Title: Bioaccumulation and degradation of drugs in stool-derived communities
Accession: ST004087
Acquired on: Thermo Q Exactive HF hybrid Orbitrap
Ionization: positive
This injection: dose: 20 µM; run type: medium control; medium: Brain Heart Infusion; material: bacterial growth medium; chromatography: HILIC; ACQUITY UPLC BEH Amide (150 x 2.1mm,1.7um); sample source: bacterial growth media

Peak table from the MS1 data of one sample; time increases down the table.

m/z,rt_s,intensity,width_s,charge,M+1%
138.0915,95,8.4e5,7,-,-
623.3405,95,7.6e5,7,-,-
361.1735,95,6.4e5,3,-,-
230.1401,95,5.5e5,29,-,-
310.1764,95,4.7e5,5,-,-
148.0969,96,3.9e6,5,1,5
141.1024,96,2.6e6,6,-,-
195.1494,96,1.5e6,8,1,18
417.0959,96,9.2e5,4,-,-
259.1442,96,9.2e5,7,-,-
239.1756,96,7.6e5,13,-,-
228.1344,96,6.6e5,7,-,-
181.9884,96,5.4e5,13,-,-
185.0923,96,5.4e5,11,-,-
215.9956,96,5.3e5,4,-,-
204.0868,96,5.1e5,9,-,-
192.1497,96,4.1e5,5,-,-
202.1439,96,3.8e5,7,-,-
117.0661,96,3.6e5,6,-,-
257.1285,96,8.8e5,6,-,-
373.2449,96,5.5e5,6,-,-
316.1498,96,4.5e5,9,-,-
273.1599,96,4.4e5,6,-,-
139.9634,96,3.4e5,12,-,-
98.0717,96,3.3e5,12,-,-
449.2763,96,3.2e5,5,-,-
439.2556,97,6.3e5,9,-,-
592.2958,97,4.9e5,4,-,-
645.3220,97,4.3e5,6,-,-
138.1027,97,3.3e5,7,-,-
463.2416,97,2.5e6,3,1,21
570.3138,97,1.4e6,4,1,34
197.1286,97,1.3e6,7,-,-
235.9868,97,6.7e5,5,-,-
288.1919,97,6.5e5,6,-,-
248.1128,97,6.5e5,10,-,-
539.1802,97,6.2e5,3,-,-
140.0820,97,2.3e6,5,-,-
338.0800,97,1.4e6,5,-,-
212.1283,97,1.3e6,10,-,-
277.0135,97,1.1e6,5,-,-
209.1286,97,1.0e6,8,-,-
119.0355,97,1.0e6,7,-,-
374.1747,97,9.3e5,5,-,-
232.1447,97,9.1e5,6,-,-
271.1661,97,8.9e5,13,-,-
343.0589,97,8.6e5,7,-,-
364.2233,97,6.7e5,5,-,-
384.0857,97,6.6e5,3,-,-
188.1646,97,6.5e5,3,-,-
376.1868,97,6.0e5,7,-,-
345.2134,97,5.5e5,7,-,-
250.1288,97,4.8e5,8,-,-
350.1692,97,4.8e5,7,-,-
379.1067,97,4.4e5,4,-,-
244.1311,97,4.2e5,6,-,-
166.0726,97,4.0e5,5,-,-
236.1647,97,3.9e5,5,-,-
315.1706,97,3.8e5,6,-,-
315.1453,98,1.3e6,6,-,-
360.2131,98,7.0e5,21,-,-
265.1174,98,7.0e5,7,-,-
60.7829,98,6.1e5,5,-,-
287.0699,98,4.9e5,5,-,-
536.3084,98,4.2e5,5,-,-
374.2288,98,4.0e5,10,-,-
242.2844,98,3.5e5,2,-,-
383.1675,98,3.5e5,5,-,-
331.2242,98,3.4e5,5,-,-
507.2433,98,1.5e6,4,1,29
284.1607,98,9.3e5,5,-,-
275.1604,98,7.1e5,7,-,-
136.5075,98,6.0e5,5,-,-
135.6185,98,5.4e5,4,-,-
60.7839,98,4.4e5,5,-,-
482.1335,98,3.2e5,2,-,-
195.1130,99,2.2e6,5,1,10
165.1024,99,1.5e6,6,-,-
227.1503,99,1.1e6,6,-,-
155.1180,99,7.5e5,8,-,-
103.0546,99,5.1e5,7,-,-
352.1731,99,4.5e5,4,-,-
176.1071,99,3.6e5,5,-,-
188.0918,99,3.3e5,16,-,-
354.1346,99,3.1e6,4,1,16
171.1129,99,1.0e6,5,-,-
428.2146,99,1.0e6,4,1,27
281.0333,99,5.6e5,4,-,-
116.1073,99,5.2e5,10,-,-
253.1550,99,4.6e5,7,-,-
293.1473,99,3.8e5,3,-,-
244.1183,99,3.8e5,7,-,-
136.0571,100,2.0e6,3,-,-
136.0313,100,1.6e6,3,-,-
115.0869,100,8.0e5,5,-,-
285.1443,100,7.8e5,3,-,-
340.1692,100,7.5e5,4,1,31
137.1075,100,6.5e5,8,-,-
158.0926,100,6.1e5,4,-,-
99.0557,100,6.0e5,4,-,-
302.1713,100,3.9e5,14,-,-
97.0764,100,3.4e6,6,-,-
379.1727,100,2.7e6,2,1,14
229.1184,100,2.4e6,7,1,11
169.0610,100,2.2e6,4,-,-
258.1352,100,1.6e6,2,-,-
241.0620,100,1.1e6,2,-,-
217.1185,100,1.0e6,7,-,-
113.1076,100,9.9e5,7,-,-
264.1379,100,9.7e5,4,-,-
541.1233,100,6.8e5,3,-,-
457.2660,100,6.3e5,8,-,-
216.1020,100,4.9e5,4,-,-
168.0657,100,3.8e5,6,-,-
484.0765,100,3.4e5,2,-,-
119.0164,100,3.3e5,4,-,-
111.0556,100,3.0e6,17,-,-
155.0816,100,3.0e6,5,1,8
213.1236,100,1.5e6,10,-,-
199.1887,100,1.3e6,68,-,-
175.0018,100,1.1e6,3,-,-
179.1180,100,8.1e5,20,-,-
267.1705,100,7.1e5,6,-,-
175.1191,100,6.7e5,6,-,-
415.1980,100,6.1e5,4,-,-
257.1498,100,6.1e5,5,-,-
139.0502,100,4.7e5,4,-,-
129.0660,100,4.5e5,9,-,-
377.1006,100,4.4e5,2,-,-
355.1185,100,3.9e5,2,-,-
322.1263,100,3.8e5,2,-,-
126.0745,100,3.7e5,9,-,-
207.1130,100,3.5e5,5,-,-
386.0282,100,3.2e5,2,-,-
273.0846,101,4.1e6,3,1,14
120.0559,101,2.6e6,5,-,-
182.1038,101,1.5e6,3,-,-
81.0175,101,1.5e6,18,-,-
295.0665,101,1.4e6,3,-,-
192.1596,101,1.2e6,6,-,-
345.0019,101,1.0e6,4,-,-
245.0771,101,9.7e5,4,-,-
277.9973,101,6.5e5,3,-,-
340.0229,101,6.0e5,4,-,-
189.1136,101,6.0e5,7,-,-
300.0957,101,3.5e5,2,-,-
278.1137,101,2.8e6,5,1,16
138.0430,101,2.8e6,4,-,-
113.0349,101,2.2e6,4,-,-
236.9707,101,1.0e6,3,-,-
128.0821,101,1.0e6,4,-,-
259.0793,101,7.7e5,3,-,-
137.4965,101,3.5e5,3,-,-
211.0902,101,3.5e5,4,-,-
510.2311,101,3.3e5,3,-,-
102.1030,102,3.1e6,4,-,-
118.1229,102,1.6e6,5,-,-
211.1442,102,1.1e6,13,-,-
486.1771,102,9.7e5,3,-,-
282.1548,102,8.0e5,3,-,-
170.0926,102,7.4e5,5,-,-
297.1457,102,5.8e5,3,-,-
195.0991,102,4.4e5,3,-,-
346.1875,102,4.2e5,5,-,-
221.1285,102,3.9e5,8,-,-
115.0505,102,3.9e5,2,-,-
451.1605,102,3.6e5,2,-,-
340.1872,102,3.5e5,4,-,-
144.0809,102,1.9e6,3,-,-
254.1235,102,1.9e6,3,-,-
161.1075,102,8.0e5,3,-,-
163.0602,102,6.7e5,2,-,-
566.0934,102,6.1e5,2,-,-
237.0969,102,6.0e5,3,-,-
152.0707,102,5.2e5,4,-,-
185.1286,102,4.8e5,5,-,-
210.1352,102,4.7e5,2,-,-
133.0610,102,4.1e5,3,-,-
261.0874,102,3.4e5,4,-,-
458.0622,102,1.0e6,3,-,-
302.1140,102,8.4e5,3,-,-
178.0729,102,4.0e5,4,-,-
113.0712,102,3.9e5,5,-,-
101.0344,102,3.7e5,2,-,-
67.0264,103,4.0e6,5,-,-
146.0714,103,2.9e6,5,-,-
363.0500,103,2.3e6,5,-,-
284.1396,103,1.7e6,6,-,-
89.0601,103,5.1e5,51,-,-
134.0715,103,4.5e5,2,-,-
324.2283,103,4.3e5,3,-,-
165.0791,103,3.8e5,4,-,-
192.1021,103,3.7e5,13,-,-
313.1620,103,1.2e6,3,-,-
136.0758,103,1.2e6,3,-,-
350.1557,103,1.2e6,2,-,-
144.1132,103,9.1e5,3,-,-
382.1668,103,8.6e5,3,-,-
274.2743,103,6.8e5,7,-,-
163.0868,103,6.7e5,3,-,-
87.0921,103,6.0e5,4,-,-
213.1348,103,5.4e5,5,-,-
301.1547,103,4.4e5,5,-,-
186.1490,103,3.8e5,6,-,-
467.2002,104,1.0e6,4,-,-
245.1285,104,9.0e5,5,-,-
125.0906,104,7.6e5,9,-,-
128.1072,104,3.5e6,5,-,-
368.0292,104,2.6e6,6,1,19
160.1082,104,2.3e6,4,-,-
100.1125,104,2.1e6,5,-,-
522.1036,104,2.0e6,3,-,-
216.0857,104,2.0e6,41,-,-
268.0218,104,1.6e6,3,-,-
213.0870,104,1.4e6,4,-,-
229.0974,104,1.1e6,6,-,-
130.1059,104,1.1e6,4,-,-
139.1232,104,1.0e6,4,-,-
213.9911,104,6.7e5,3,-,-
67.2761,104,6.5e5,4,-,-
269.3378,104,6.3e5,5,-,-
130.1592,104,5.9e5,8,-,-
67.2772,104,5.7e5,2,-,-
193.0644,104,5.6e5,4,-,-
271.1124,104,5.3e5,4,-,-
156.1385,104,4.9e5,9,-,-
113.7238,104,4.9e5,4,-,-
268.1174,105,2.9e6,5,-,-
113.7261,105,1.6e6,3,-,-
158.0272,105,1.5e6,29,-,-
201.0872,105,1.2e6,3,-,-
296.0330,105,8.0e5,5,-,-
635.1618,105,7.9e5,3,-,-
309.2288,105,6.8e5,4,-,-
266.8787,105,6.5e5,4,-,-
364.0532,105,5.1e5,2,-,-
116.1436,105,2.3e6,21,-,-
186.1238,105,1.2e6,4,-,-
589.1200,105,9.9e5,5,-,-
255.0176,105,9.0e5,4,-,-
124.0758,105,6.9e5,6,-,-
116.0708,105,4.3e6,5,-,-
230.1443,105,3.7e6,3,-,-
435.0822,105,2.5e6,3,-,-
104.0709,105,1.4e6,4,-,-
195.1607,105,1.0e6,3,-,-
116.0732,105,9.7e5,4,-,-
114.0454,106,4.6e6,2,-,-
110.0204,106,4.0e6,16,-,-
98.5124,106,2.9e6,16,-,-
440.1092,106,1.4e6,2,-,-
136.0483,106,1.2e6,4,-,-
261.1447,106,1.2e6,3,-,-
327.0501,106,8.6e5,3,-,-
269.1863,106,8.4e5,5,-,-
197.1400,106,5.9e5,2,-,-
127.0869,106,8.7e5,3,-,-
100.0873,106,5.7e5,3,-,-
328.9157,107,7.0e5,7,-,-
89.0424,107,4.4e6,3,-,-
106.0689,107,3.0e6,4,-,-
102.0917,107,2.9e6,4,-,-
292.1293,107,9.5e5,3,-,-
141.0006,107,9.4e5,40,-,-
97.9692,107,9.1e5,8,-,-
104.4054,108,3.8e6,5,-,-
103.8104,108,3.4e6,5,3,20
312.1920,108,1.8e6,4,-,-
104.4075,108,1.6e6,4,-,-
103.8084,108,1.5e6,4,-,-
89.5073,108,8.5e5,7,-,-
181.9883,108,7.7e5,8,-,-
60.0814,108,1.9e6,4,-,-
148.1140,108,8.1e5,4,-,-
81.0340,109,3.2e6,3,-,-
200.9960,109,6.4e5,5,-,-
207.2069,109,4.0e6,3,-,-
247.1191,109,1.0e6,3,-,-
89.0601,109,4.4e5,26,-,-
154.1057,109,4.2e5,8,-,-
188.1283,109,4.3e6,6,-,-
289.0118,109,8.3e5,2,-,-
120.0658,109,8.0e5,22,-,-
112.0871,110,1.1e6,2,-,-
72.0813,110,4.5e6,4,-,-
251.1756,110,1.8e6,3,-,-
147.1129,110,7.9e5,2,-,-
190.1075,111,2.1e6,3,-,-
156.1021,111,1.5e6,2,-,-
273.1445,111,5.2e5,2,-,-
85.0765,111,4.2e6,2,-,-
747.3718,111,2.2e6,4,1,39
285.1600,111,1.6e6,2,-,-
208.1811,111,1.3e6,2,-,-
390.1762,111,8.5e5,3,-,-
272.1607,111,6.4e5,4,-,-
243.1454,111,6.2e5,4,-,-
311.1063,111,6.2e5,2,-,-
175.1193,111,5.8e5,10,-,-
212.1030,111,5.3e5,7,-,-
164.0821,111,4.2e5,4,-,-
248.1129,111,3.6e5,3,-,-
99.0920,111,3.2e5,2,-,-
156.0769,111,4.6e6,3,1,7
214.1188,111,2.9e6,2,-,-
186.0762,111,2.5e6,3,-,-
180.1020,111,1.8e6,3,-,-
164.1364,111,7.5e5,85,-,-
469.2661,111,6.4e5,3,-,-
158.1541,111,4.6e5,15,-,-
92.0373,111,4.2e5,18,-,-
98.0716,111,3.7e5,3,-,-
128.0821,111,3.6e5,3,-,-
230.1025,112,4.5e6,4,1,12
158.0926,112,1.8e6,3,-,-
272.1284,112,9.5e5,2,-,-
107.0706,112,8.1e5,92,-,-
170.0925,112,5.2e5,3,-,-
212.0919,112,4.9e5,3,-,-
146.9805,112,4.6e5,7,-,-
197.1286,112,3.4e6,3,1,14
313.2124,112,5.7e5,2,-,-
267.1707,112,5.1e5,4,-,-
181.0973,112,3.4e5,7,-,-
149.0235,112,3.3e5,11,-,-
151.0755,113,2.4e6,3,-,-
168.1021,113,1.8e6,3,-,-
182.0814,113,9.6e5,5,-,-
487.2763,113,6.3e5,4,-,-
198.1127,113,4.5e5,3,-,-
354.1661,113,4.4e5,6,-,-
307.1442,113,4.3e5,3,-,-
328.1867,113,4.1e5,5,-,-
510.2929,113,4.1e5,3,-,-
385.2450,113,3.5e5,4,-,-
261.1237,113,8.6e5,4,-,-
130.0865,113,6.8e5,11,-,-
220.1083,113,6.5e5,2,-,-
219.1129,113,5.3e5,7,-,-
90.0554,113,4.3e6,9,-,-
293.1135,113,8.8e5,2,-,-
310.2128,113,8.0e5,2,-,-
126.0552,113,6.5e5,17,-,-
123.0919,113,4.2e5,8,-,-
521.2247,113,3.6e5,2,-,-
503.2529,113,3.5e5,4,-,-
505.2299,114,2.4e6,3,1,30
176.0919,114,1.4e6,4,-,-
155.0816,114,1.1e6,3,-,-
568.2985,114,9.7e5,4,-,-
264.1134,114,9.5e5,2,-,-
378.2395,114,9.4e5,5,-,-
305.1499,114,7.8e5,3,-,-
624.2468,114,5.2e5,5,1,36
331.1977,114,4.4e5,4,-,-
651.3719,114,4.1e5,2,-,-
413.2399,114,4.1e5,4,-,-
325.1874,114,3.4e5,3,-,-
237.1599,114,1.4e6,4,1,20
275.1028,114,1.3e6,3,1,14
271.1440,114,9.9e5,3,-,-
542.2831,114,9.9e5,3,1,30
398.2401,114,8.6e5,6,-,-
520.2406,114,8.4e5,2,1,26
586.3816,114,7.0e5,3,1,32
489.3079,114,6.9e5,5,-,-
127.0868,114,6.2e5,4,-,-
347.1969,114,6.0e5,2,-,-
590.2841,114,5.8e5,3,-,-
180.1133,114,5.3e5,4,-,-
324.1291,114,5.2e5,5,-,-
224.1283,114,4.5e5,5,-,-
372.2249,114,4.1e5,3,-,-
269.1862,115,3.4e6,6,1,22
324.2032,115,1.7e6,3,1,19
455.3232,115,9.7e5,5,1,29
329.0434,115,7.2e5,5,-,-
416.3235,115,6.9e5,4,-,-
399.2242,115,6.6e5,7,-,-
266.1865,115,6.3e5,4,-,-
140.1071,115,6.1e5,3,-,-
274.1762,115,6.0e5,5,-,-
110.0604,115,5.6e5,3,-,-
382.1837,115,5.6e5,3,-,-
370.0700,115,5.0e5,5,-,-
239.1502,115,3.8e5,3,-,-
84.0452,115,3.7e5,5,-,-
234.1338,115,3.2e5,6,-,-
232.1545,115,2.6e6,3,1,16
507.2819,115,2.4e6,3,1,22
153.0408,115,2.0e6,2,-,-
134.0714,115,1.6e6,3,-,-
169.2572,115,1.5e6,2,-,-
479.2118,115,1.3e6,3,1,24
287.1714,115,1.2e6,3,-,-
68.1300,115,1.0e6,2,-,-
501.2714,115,9.8e5,2,-,-
66.1159,115,7.2e5,3,-,-
196.1447,115,6.7e5,3,-,-
113.0712,115,6.4e5,3,-,-
